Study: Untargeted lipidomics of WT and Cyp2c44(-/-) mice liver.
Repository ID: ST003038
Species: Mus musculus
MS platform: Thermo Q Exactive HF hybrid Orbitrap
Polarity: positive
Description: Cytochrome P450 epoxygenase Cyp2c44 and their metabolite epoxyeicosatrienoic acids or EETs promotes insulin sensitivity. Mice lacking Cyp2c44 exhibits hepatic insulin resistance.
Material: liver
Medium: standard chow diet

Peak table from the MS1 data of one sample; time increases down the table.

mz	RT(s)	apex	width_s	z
351.2508	344	3.7e6	3	-
682.4055	344	3.6e6	3	-
420.3320	344	2.9e6	3	1
666.4354	344	2.7e6	3	-
302.3056	344	2.6e6	4	-
623.4128	344	2.3e6	8	-
580.3257	344	2.2e6	7	-
616.3614	344	2.1e6	9	1
648.3883	344	2.0e6	3	-
662.4032	344	1.8e6	6	1
578.3456	344	1.8e6	8	-
300.2900	344	1.7e6	5	-
722.4624	344	1.7e6	3	-
924.5231	344	1.6e6	3	-
704.4513	344	1.6e6	5	1
744.4453	344	1.6e6	3	-
892.5333	344	1.6e6	3	-
425.2875	344	1.4e6	3	-
519.4020	344	1.3e6	5	-
490.3893	344	1.2e6	4	-
526.4299	344	1.2e6	9	-
806.5695	344	1.1e6	3	-
534.2949	344	1.1e6	3	-
497.2354	344	1.0e6	5	-
508.4470	345	8.8e6	4	1
704.4874	345	5.9e6	3	1
536.3708	345	5.6e6	4	1
558.3534	345	4.2e6	4	1
356.3526	345	4.2e6	5	-
658.4107	345	3.6e6	3	1
506.3610	345	3.3e6	5	-
320.2588	345	3.0e6	5	-
726.4696	345	2.8e6	3	-
956.5122	345	2.6e6	3	1
440.3729	345	2.4e6	5	1
353.1573	345	2.3e6	5	-
397.1836	345	2.3e6	5	-
528.3413	345	2.3e6	3	-
339.1418	345	2.0e6	5	-
477.3555	345	1.9e6	5	-
341.1575	345	1.9e6	5	-
634.4096	345	1.8e6	3	-
566.3459	345	1.8e6	3	-
507.3658	345	1.8e6	4	-
491.3709	345	1.7e6	5	-
676.4190	345	1.7e6	5	-
411.1993	345	1.6e6	5	-
517.3862	345	1.6e6	6	-
441.2097	345	1.6e6	5	-
455.2251	345	1.6e6	5	-
468.4047	345	1.6e6	5	-
381.1889	345	1.5e6	5	-
413.1783	345	1.5e6	5	-
385.1838	345	1.5e6	5	-
670.4038	345	1.5e6	4	-
433.3295	345	1.5e6	7	-
369.1523	345	1.5e6	5	-
464.4215	345	1.4e6	3	-
399.1996	345	1.4e6	5	-
396.3104	345	1.4e6	4	-
549.4116	345	1.4e6	5	-
533.3789	345	1.3e6	5	-
505.3867	345	1.3e6	6	-
383.1681	345	1.3e6	5	-
425.2146	345	1.3e6	5	-
732.4461	345	1.3e6	5	-
453.2093	345	1.2e6	5	-
346.3317	345	1.2e6	4	-
515.2990	345	1.2e6	5	-
367.1731	345	1.2e6	5	-
457.2415	345	1.1e6	5	-
499.2507	345	1.1e6	5	-
427.1942	345	1.1e6	5	-
463.3395	345	1.1e6	5	-
415.1945	345	1.0e6	5	-
395.1679	345	1.0e6	5	-
297.1313	345	1.0e6	4	-
427.2822	346	8.3e6	4	-
506.3245	346	8.0e6	4	1
417.2401	346	3.8e6	4	1
434.2707	346	3.2e6	4	1
476.3950	346	2.3e6	3	-
349.2719	346	1.7e6	4	-
654.4356	346	1.1e6	4	-
549.3397	347	1.9e6	5	-
437.3622	347	1.3e6	18	-
412.2883	348	3.2e6	5	-
420.3833	348	2.6e6	5	-
372.3110	349	4.8e6	5	1
468.3085	349	4.8e6	8	1
355.2844	349	3.4e6	5	-
544.3840	349	2.0e6	5	-
263.2372	349	1.8e6	4	-
563.2661	349	1.7e6	6	-
337.2739	349	1.6e6	6	-
538.3867	349	1.3e6	6	-
583.3247	350	7.3e6	5	1
618.3623	350	6.4e6	5	1
482.4206	350	2.3e6	6	1
341.3053	350	1.3e6	7	-
814.5252	351	3.4e6	6	1
604.3619	351	3.0e6	6	-
313.2740	351	2.3e6	11	-
409.3678	351	1.3e6	8	-
442.3889	352	3.4e6	8	1
339.3260	352	2.4e6	4	-
382.3680	352	2.0e6	6	-
336.2019	352	1.6e6	50	-
425.3626	352	1.6e6	8	-
330.3004	352	1.2e6	20	-
682.4066	353	8.7e6	3	1
658.4076	353	4.6e6	4	1
321.2404	353	3.8e6	6	-
386.3630	353	2.8e6	4	-
456.3321	353	2.5e6	8	1
664.4199	353	1.7e6	5	-
452.4212	353	1.0e7	5	1
498.2979	353	6.7e6	2	-
476.3161	353	6.1e6	4	1
770.4601	353	5.4e6	4	1
518.3209	353	4.1e6	3	1
443.2555	353	3.4e6	3	-
574.3874	353	3.0e6	4	1
251.0469	353	2.6e6	12	-
512.4306	353	2.4e6	17	-
312.3628	353	1.9e6	5	-
477.2622	353	1.4e6	4	-
544.3369	353	1.2e6	3	-
716.4500	353	1.2e6	4	-
526.3863	353	1.2e6	3	-
343.1734	353	1.2e6	8	-
425.1784	353	1.1e6	3	-
558.3535	354	8.4e6	4	1
556.3983	354	7.4e6	3	1
491.3708	354	6.8e6	5	1
461.2877	354	6.2e6	4	1
440.3138	354	5.2e6	4	1
439.3783	354	4.3e6	7	1
578.3796	354	4.2e6	3	-
397.1837	354	3.5e6	5	1
477.3344	354	3.4e6	4	1
353.1575	354	3.2e6	5	-
517.3862	354	3.0e6	5	1
694.4662	354	2.6e6	5	1
339.1418	354	2.6e6	5	-
413.1845	354	2.6e6	3	-
608.3930	354	2.6e6	4	-
385.1837	354	2.5e6	5	-
300.2537	354	2.5e6	3	-
535.3969	354	2.4e6	5	-
399.1995	354	2.4e6	5	-
455.2254	354	2.3e6	5	-
381.1887	354	2.3e6	5	-
328.3214	354	2.2e6	6	-
441.2096	354	2.2e6	5	-
458.3841	354	2.1e6	15	1
425.2150	354	2.1e6	5	-
477.3555	354	2.1e6	5	-
692.4515	354	2.0e6	4	1
383.1680	354	1.9e6	5	-
505.3862	354	1.7e6	5	-
297.1313	354	1.7e6	5	-
369.1524	354	1.6e6	5	-
549.4125	354	1.5e6	5	-
533.3805	354	1.5e6	5	-
463.3785	354	1.5e6	5	-
446.3271	354	1.5e6	3	-
329.1577	354	1.5e6	5	-
443.2260	354	1.5e6	5	-
499.2510	354	1.5e6	4	-
575.4295	354	1.4e6	5	-
419.3138	354	1.4e6	5	-
395.1681	354	1.4e6	5	-
519.4021	354	1.4e6	5	-
489.3556	354	1.4e6	5	-
561.4136	354	1.4e6	5	-
415.1942	354	1.4e6	5	-
437.2147	354	1.3e6	4	-
439.1940	354	1.3e6	4	-
483.2560	354	1.3e6	5	-
606.3774	354	1.3e6	5	-
591.4248	354	1.3e6	5	-
453.2096	354	1.3e6	5	-
515.2986	354	1.3e6	3	-
323.1470	354	1.3e6	5	-
471.2200	354	1.3e6	5	-
369.1891	354	1.3e6	5	-
633.4718	354	1.3e6	4	-
547.3964	354	1.3e6	5	-
325.1262	354	1.2e6	7	-
457.2412	354	1.2e6	5	-
431.3495	354	1.2e6	5	-
357.1524	354	1.2e6	4	-
423.2723	354	1.2e6	3	-
489.3917	354	1.2e6	4	-
513.2661	354	1.2e6	5	-
409.1837	354	1.2e6	4	-
302.3057	354	1.2e6	4	-
283.1155	354	1.1e6	5	-
630.3777	354	1.1e6	7	-
